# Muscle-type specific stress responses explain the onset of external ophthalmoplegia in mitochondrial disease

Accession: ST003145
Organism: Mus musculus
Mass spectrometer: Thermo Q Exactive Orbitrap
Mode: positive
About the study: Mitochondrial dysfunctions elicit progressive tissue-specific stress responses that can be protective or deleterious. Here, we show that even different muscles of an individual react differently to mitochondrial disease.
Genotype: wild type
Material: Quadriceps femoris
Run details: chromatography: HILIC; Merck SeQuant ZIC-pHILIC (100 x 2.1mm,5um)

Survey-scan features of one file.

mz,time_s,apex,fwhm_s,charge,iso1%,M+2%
126.103,566,1.3e6,17,-,-,-
696.202,566,1.2e6,7,-,-,-
595.620,566,1.1e6,7,-,-,-
721.373,566,9.8e5,5,-,-,-
286.116,566,8.6e5,13,-,-,-
645.097,566,8.4e5,10,-,-,-
61.906,566,6.4e5,7,-,-,-
97.076,566,5.1e5,15,-,-,-
695.075,568,2.2e6,14,-,-,-
153.066,568,2.2e6,19,-,-,-
759.328,568,2.2e6,8,-,-,-
797.284,568,2.1e6,7,-,-,-
320.043,568,1.0e6,17,-,-,-
258.110,568,9.6e5,14,-,-,-
171.090,568,7.1e5,15,-,-,-
223.119,568,6.9e5,14,-,-,-
179.129,568,4.9e5,17,-,-,-
66.123,568,4.3e5,5,-,-,-
241.033,569,2.3e6,15,-,-,-
194.092,569,1.6e6,19,-,-,-
280.082,569,1.3e6,14,-,-,-
180.113,569,8.7e5,17,-,-,-
150.103,569,6.2e5,20,-,-,-
121.073,570,8.3e5,9,-,-,-
735.156,570,6.1e5,7,-,-,-
150.066,570,4.7e5,14,-,-,-
241.102,571,1.6e6,15,-,-,-
456.951,571,1.5e6,9,-,-,-
241.165,571,1.2e6,8,-,-,-
134.081,571,8.5e5,8,-,-,-
314.148,571,7.9e5,8,-,-,-
135.055,571,5.6e5,6,-,-,-
195.123,571,3.5e5,14,-,-,-
356.000,572,1.3e6,19,-,-,-
241.099,572,5.3e5,6,-,-,-
240.832,572,5.0e5,7,-,-,-
213.099,573,1.4e6,29,-,-,-
177.879,573,1.3e6,16,-,-,-
474.056,573,8.0e5,7,-,-,-
240.730,573,5.3e5,5,-,-,-
